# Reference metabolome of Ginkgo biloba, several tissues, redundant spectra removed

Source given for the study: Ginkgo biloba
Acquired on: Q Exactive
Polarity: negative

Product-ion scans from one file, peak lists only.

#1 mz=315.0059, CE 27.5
59.012 277
72.992 240
117.003 335
131.081 504
174.994 270
196.057 259
217.005 460
238.068 999
255.095 639
259.016 479

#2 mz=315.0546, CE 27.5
59.012 41
71.012 28
89.023 23
115.039 29
120.995 999
134.036 259
149.060 214
153.055 33
165.091 23
193.050 54

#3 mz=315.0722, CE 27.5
72.992 31
108.020 28
109.028 694
110.031 17
138.031 17
153.018 999
153.054 128
154.022 28
161.008 11
315.073 133

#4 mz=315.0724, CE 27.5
72.992 28
81.033 24
108.020 599
109.028 692
110.031 22
151.039 16
152.010 378
153.018 999
154.022 32
315.072 745

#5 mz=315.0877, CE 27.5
57.033 78
59.012 37
83.012 58
119.049 31
125.023 999
174.031 40
189.055 26
202.027 72
271.134 31
300.028 83

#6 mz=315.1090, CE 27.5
71.012 39
72.992 42
107.049 30
109.028 361
120.020 54
123.044 24
138.031 134
153.018 540
153.055 999
154.058 34

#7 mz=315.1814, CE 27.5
59.012 721
71.012 999
73.028 318
83.012 150
85.028 430
89.023 300
101.023 579
113.023 434
161.044 316
300.028 192

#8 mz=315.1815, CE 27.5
59.012 713
71.012 999
73.028 313
85.028 444
89.023 323
101.023 619
113.023 444
161.045 292
202.027 238
300.028 335

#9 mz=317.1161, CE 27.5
59.012 248
93.033 467
118.979 139
130.086 291
137.023 379
143.070 255
173.045 999
245.118 147
281.139 236
317.118 948

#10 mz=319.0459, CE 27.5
57.033 88
125.023 524
137.023 96
151.003 132
165.018 120
175.003 261
178.998 124
191.034 145
193.014 999
301.035 91

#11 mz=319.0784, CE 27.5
92.025 23
106.041 132
107.049 10
119.049 28
121.028 82
275.238 999

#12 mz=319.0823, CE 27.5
57.033 107
125.023 999
137.023 113
138.031 56
161.023 232
164.010 213
165.018 218
197.045 94
287.056 61
319.082 201

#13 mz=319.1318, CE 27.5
59.012 62
106.041 55
119.049 51
121.028 102
145.028 27
147.044 37
163.039 26
207.065 26
275.238 999
276.241 31

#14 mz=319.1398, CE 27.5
59.012 547
71.012 501
73.028 248
83.012 145
85.028 281
101.023 569
113.023 221
121.028 216
275.238 243
319.140 999

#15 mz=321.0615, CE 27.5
73.028 73
83.012 101
93.033 171
111.044 73
125.023 141
128.034 130
151.003 158
153.018 999
167.034 243
173.045 349

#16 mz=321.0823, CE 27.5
73.028 211
85.028 121
87.007 215
93.033 414
111.044 198
128.034 177
137.023 132
155.034 87
173.045 999
175.024 122

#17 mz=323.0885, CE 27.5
68.013 32
70.028 49
86.023 34
96.959 23
99.007 60
114.018 999
124.003 70
174.040 358
263.067 117
323.089 534

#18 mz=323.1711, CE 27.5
59.012 999
60.016 11
71.012 20
85.028 11
101.023 23
113.023 10
263.150 40

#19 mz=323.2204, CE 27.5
59.012 180
241.217 999
242.221 46
323.221 221

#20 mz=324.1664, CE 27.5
59.012 12
71.012 11
89.023 11
124.006 13
130.050 10
130.086 999
130.123 12
131.090 14
133.049 66
181.071 14

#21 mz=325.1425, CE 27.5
59.012 301
72.992 46
109.064 49
121.028 61
134.046 420
163.112 999
164.115 54
165.127 46
193.123 122
237.113 42

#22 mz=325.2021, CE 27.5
59.012 156
109.065 268
134.046 275
163.112 485
169.123 63
193.122 107
197.118 459
211.133 420
237.149 65
325.202 999

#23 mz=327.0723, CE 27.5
77.038 12
93.033 24
121.028 139
137.023 13
164.010 16
165.018 999
165.075 11
166.022 30
207.029 30
327.072 311

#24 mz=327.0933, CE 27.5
59.012 130
71.012 117
75.007 634
87.007 109
89.023 136
97.028 66
135.029 92
141.018 59
191.055 120
327.093 999

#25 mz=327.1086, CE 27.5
59.012 165
71.012 16
89.023 11
93.033 54
121.065 65
134.046 12
147.044 43
165.055 999
166.058 38
327.109 40

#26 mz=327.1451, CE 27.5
59.012 160
107.049 56
115.076 29
134.046 55
135.051 45
139.075 154
201.114 33
211.061 999
265.145 138
327.147 528

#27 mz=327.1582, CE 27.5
59.012 999
71.012 166
73.028 149
134.046 774
135.051 467
147.044 274
171.102 212
211.061 305
283.133 146
308.955 114

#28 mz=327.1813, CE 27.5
59.012 999

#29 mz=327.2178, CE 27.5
59.012 35
85.028 125
97.064 36
134.046 34
137.096 34
171.102 293
183.138 27
211.133 146
229.144 94
327.218 999

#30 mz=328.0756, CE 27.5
93.033 27
121.028 171
122.032 101
123.044 36
165.018 999
166.022 738
167.023 27
207.029 25
208.033 29
328.076 465

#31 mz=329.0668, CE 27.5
107.049 12
121.028 22
134.036 46
135.044 999
135.084 13
136.047 34
149.023 155
179.034 815
180.038 31
285.005 31

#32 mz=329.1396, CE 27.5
121.028 106
147.044 106
158.036 106
159.044 375
160.052 840
161.060 322
175.076 619
177.055 135
178.063 219
329.140 999

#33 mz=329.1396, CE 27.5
121.028 106
147.044 106
158.036 106
159.044 375
160.052 840
161.060 322
175.076 619
177.055 135
178.063 219
329.140 999

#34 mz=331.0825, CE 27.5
81.033 100
107.012 71
108.020 220
109.028 999
125.023 113
151.003 567
152.010 559
153.018 861
301.072 45
331.083 71

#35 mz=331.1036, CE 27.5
121.028 22
139.002 999
140.006 26
153.018 30
154.026 825
155.029 25
169.050 850
170.053 25
243.067 34
287.057 47

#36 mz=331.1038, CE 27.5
59.012 49
63.961 44
71.012 72
89.023 168
111.008 109
135.044 163
139.002 919
152.985 201
154.026 999
169.050 817

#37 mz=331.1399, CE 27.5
59.012 167
67.017 37
71.012 41
93.033 266
111.044 60
137.023 101
155.034 47
157.086 157
173.045 999
331.140 131

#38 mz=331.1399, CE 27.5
59.012 999
71.012 490
85.028 95
89.023 696
101.023 290
107.085 913
113.023 214
119.034 293
179.055 63
331.140 211

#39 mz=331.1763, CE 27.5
59.012 999
71.012 61
73.028 63
83.013 15
89.023 75
101.023 71
113.023 32
119.034 25
137.023 39
271.156 22

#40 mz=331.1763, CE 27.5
59.012 999
71.012 78
73.028 34
83.012 16
85.028 47
99.007 13
101.023 61
113.023 33
161.044 33
289.166 29

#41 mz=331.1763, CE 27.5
59.012 672
71.012 599
73.028 176
85.028 249
89.023 366
101.023 652
113.023 285
119.034 129
161.044 452
331.176 999

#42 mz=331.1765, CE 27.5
59.012 999
71.012 768
85.028 216
89.023 785
101.023 603
113.023 377
119.034 330
161.044 434
179.055 141
331.176 786

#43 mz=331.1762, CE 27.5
59.012 999
81.033 34
99.044 59
101.023 32
115.039 54
147.117 35
178.998 45
235.134 45
253.145 120
271.156 186

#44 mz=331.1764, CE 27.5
59.012 999
81.033 63
99.044 109
115.039 98
119.085 175
137.096 40
163.075 217
181.086 105
253.144 95
271.155 335

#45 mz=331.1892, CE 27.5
59.012 258
93.033 11
137.023 19
205.196 12
231.175 10
249.186 999
249.287 10
250.189 50
287.202 48
331.190 199

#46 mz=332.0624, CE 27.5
71.012 29
98.980 10
99.007 831
100.011 17
158.974 11
159.029 999
160.032 30
332.062 53

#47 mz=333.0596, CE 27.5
78.958 851
96.968 182
152.995 723
171.006 88
191.055 33
195.014 57
241.012 371
273.047 283
274.049 20
333.060 999

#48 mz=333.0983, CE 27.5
83.012 141
97.028 238
109.028 138
125.023 91
137.023 999
138.032 94
165.018 218
235.061 75
315.087 83
333.098 747

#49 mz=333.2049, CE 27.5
59.012 174
107.049 43
119.049 10
121.027 14
233.191 12
251.202 999
252.205 57
289.217 58
333.206 272

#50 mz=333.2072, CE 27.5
93.033 43
107.049 203
119.049 19
121.028 39
135.080 41
163.075 259
287.202 14
289.217 634
290.221 52
333.207 999

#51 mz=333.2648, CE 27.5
59.012 999

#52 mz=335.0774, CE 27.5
93.033 173
111.044 73
133.028 352
135.044 322
137.023 68
155.034 58
161.023 999
162.027 37
179.034 277
335.078 369

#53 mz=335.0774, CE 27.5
90.985 62
93.033 198
111.044 90
133.028 70
135.044 999
137.023 98
161.023 232
173.045 204
179.034 890
335.077 269

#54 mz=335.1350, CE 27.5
59.012 383
71.012 245
73.010 128
89.023 367
111.080 994
119.034 122
155.070 999
169.086 132
203.074 316
291.091 148

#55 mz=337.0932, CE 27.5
59.012 68
71.012 39
85.028 39
93.033 241
111.044 44
119.049 202
163.039 141
173.045 999
191.055 187
337.093 67

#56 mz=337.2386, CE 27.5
57.033 32
59.012 115
71.012 36
99.080 46
129.091 88
223.134 78
225.150 34
237.149 172
319.227 118
337.239 999

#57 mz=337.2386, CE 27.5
57.033 32
59.012 115
71.012 36
99.080 46
129.091 88
223.134 78
225.150 34
237.149 172
319.227 118
337.239 999

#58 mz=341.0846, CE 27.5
59.012 87
71.012 59
89.023 82
95.933 185
96.941 76
139.983 50
146.081 157
211.021 57
239.016 45
341.084 999

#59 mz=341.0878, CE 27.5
59.012 30
71.012 16
72.992 33
89.023 21
134.036 29
135.044 849
136.047 24
179.034 999
180.038 38
341.086 89

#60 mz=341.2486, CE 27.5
59.012 61
71.012 29
89.023 54
93.033 302
95.049 22
101.023 21
121.028 297
185.006 40
199.007 43
341.248 999

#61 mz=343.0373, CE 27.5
59.012 804
136.939 11
157.035 53
159.014 54
178.949 25
201.025 999
202.026 47
260.955 10
281.087 17
343.039 25

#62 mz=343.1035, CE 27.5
59.012 90
99.080 999
100.084 23
125.023 52
167.143 105
193.123 59
211.133 195
237.113 44
299.114 147
343.103 46

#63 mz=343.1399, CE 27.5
59.012 999
71.012 568
83.049 162
89.023 817
101.023 327
113.023 283
119.034 343
163.112 343
179.055 199
343.140 599

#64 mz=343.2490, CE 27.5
59.012 131
99.080 51
121.028 24
121.101 26
171.102 283
193.122 104
225.150 128
243.160 37
289.181 210
343.249 999

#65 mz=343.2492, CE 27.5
59.012 177
99.080 88
171.102 73
193.123 155
201.025 56
211.135 32
225.149 202
243.160 60
299.202 47
343.250 999

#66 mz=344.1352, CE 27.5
59.012 166
71.012 143
72.008 105
89.023 216
101.023 52
113.023 48
137.023 38
147.044 376
164.071 999
179.055 45

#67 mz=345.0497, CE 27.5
59.012 285
71.012 66
89.023 85
96.959 619
101.023 62
123.044 189
139.039 114
150.055 91
241.002 107
345.050 999

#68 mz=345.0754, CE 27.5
92.025 20
106.041 89
119.049 140
121.028 64
133.065 52
161.096 13
175.112 16
301.254 999

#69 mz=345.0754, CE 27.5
92.025 20
106.041 89
119.049 140
121.028 64
133.065 52
161.096 13
175.112 16
301.254 999

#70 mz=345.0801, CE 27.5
92.025 16
106.041 76
119.049 115
121.028 54
133.065 44
161.096 11
175.112 12
301.254 999

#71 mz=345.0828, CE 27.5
59.012 198
89.023 89
97.028 122
123.044 87
139.039 999
150.055 211
183.029 97
312.109 92
313.113 96
345.083 322

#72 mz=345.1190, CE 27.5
59.012 985
71.012 48
96.959 165
123.044 999
139.039 212
150.055 122
151.059 67
161.044 50
259.013 134
313.113 78

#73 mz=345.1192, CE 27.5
59.012 999
71.012 286
89.023 482
101.023 370
119.034 440
121.065 309
165.055 623
173.045 73
301.254 99
345.119 478

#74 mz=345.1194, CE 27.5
59.012 999
71.012 96
73.028 27
85.028 43
101.023 57
108.020 57
113.023 41
123.044 48
161.045 127
307.140 25

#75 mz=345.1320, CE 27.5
57.033 123
59.012 174
99.080 599
123.044 177
125.096 820
201.128 135
219.139 999
263.129 589
301.254 312
345.133 118

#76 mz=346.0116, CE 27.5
59.012 542
60.016 53
61.987 999
159.032 19
201.025 144
202.027 289
203.022 310
203.999 566
204.026 88
205.000 23

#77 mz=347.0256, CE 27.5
73.028 171
83.012 99
93.033 395
99.007 120
111.044 169
137.023 127
154.998 801
155.034 104
173.008 999
173.045 952

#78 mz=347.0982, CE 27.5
73.028 183
83.049 66
93.033 395
99.007 74
111.044 180
137.023 154
142.997 58
155.034 107
173.009 84
173.045 999

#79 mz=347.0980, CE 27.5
73.028 82
83.012 110
93.033 181
110.023 274
111.007 97
125.023 999
173.045 470
181.097 154
223.120 229
267.110 339

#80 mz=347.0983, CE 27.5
73.028 170
83.049 55
93.033 396
99.007 71
99.044 46
111.044 176
137.023 135
155.034 96
173.010 53
173.045 999

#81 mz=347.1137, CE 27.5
108.020 280
123.044 124
152.010 640
153.014 15
167.034 999
167.089 12
168.037 28
181.050 16
347.114 11

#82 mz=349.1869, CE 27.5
59.012 999
71.012 906
73.028 183
85.028 320
89.023 674
101.023 674
113.023 407
119.034 287
161.044 430
349.187 652

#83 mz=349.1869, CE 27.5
59.012 999
71.012 24
89.023 32
101.023 19
113.023 12
119.034 21

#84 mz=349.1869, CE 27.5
59.012 999
71.012 216
73.028 84
85.028 123
101.023 202
113.023 83
161.044 105
187.133 256
307.176 126
349.187 841

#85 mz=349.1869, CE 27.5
59.012 999
71.012 864
73.028 215
85.028 351
89.023 602
101.023 743
113.023 430
119.033 279
161.045 383
349.187 485

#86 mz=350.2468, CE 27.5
59.012 999
72.992 275
113.024 311
159.044 386
217.160 328
235.171 350
245.155 647
260.107 308
307.157 350
333.135 699

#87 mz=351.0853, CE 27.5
59.012 165
71.012 197
99.007 999
115.003 135
119.049 182
124.987 79
163.039 157
201.056 78
204.999 98
261.040 86

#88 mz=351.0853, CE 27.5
59.012 418
71.012 153
72.992 126
99.007 999
119.049 176
153.018 180
154.998 110
163.040 191
261.041 118
307.155 136

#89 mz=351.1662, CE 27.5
59.012 999
71.012 71
89.023 109
99.007 62
101.023 35
113.023 34
119.034 45
161.045 10
179.055 37

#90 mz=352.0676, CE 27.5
59.012 27
61.987 999
78.958 32
83.013 26
93.033 24
96.968 27
111.007 26
127.002 59
173.045 56
189.003 35

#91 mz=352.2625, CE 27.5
59.012 206
73.028 227
93.033 554
111.044 245
127.003 214
155.034 196
173.045 999
218.164 188
246.159 401
334.138 378

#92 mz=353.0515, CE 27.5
55.018 30
57.033 243
73.028 196
83.012 427
99.007 120
101.023 31
127.002 999
128.006 23
173.044 20
189.003 517

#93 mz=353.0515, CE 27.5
55.017 30
57.033 187
73.028 219
83.012 460
99.007 130
101.023 38
127.002 999
128.006 22
189.003 576
207.014 79

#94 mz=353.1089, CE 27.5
59.012 111
71.012 100
73.028 173
83.049 76
89.023 170
93.033 391
111.044 188
137.023 141
155.034 100
173.045 999

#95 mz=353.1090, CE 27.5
59.012 166
71.012 142
73.028 192
89.023 247
93.033 476
111.044 203
137.023 152
155.034 111
173.045 999
179.055 84

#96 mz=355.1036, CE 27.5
133.028 17
134.036 659
137.023 52
139.039 19
149.060 179
178.026 338
192.979 10
193.050 999
194.053 23
355.103 10

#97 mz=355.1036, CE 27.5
59.012 71
73.028 37
115.002 54
127.003 38
173.044 54
174.016 599
175.024 39
265.072 91
295.082 116
355.103 999

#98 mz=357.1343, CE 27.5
59.012 40
93.033 21
108.020 21
121.028 102
122.036 48
136.015 737
137.022 22
151.039 999
342.111 45
357.135 236

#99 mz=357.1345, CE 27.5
59.012 78
121.028 89
122.036 36
136.015 742
137.024 34
151.039 999
152.042 30
298.076 64
342.110 50
357.135 232

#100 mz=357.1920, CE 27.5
59.012 999
71.012 95
73.028 32
85.028 36
89.023 24
101.023 44
113.023 31
161.045 49
285.207 113
315.182 17
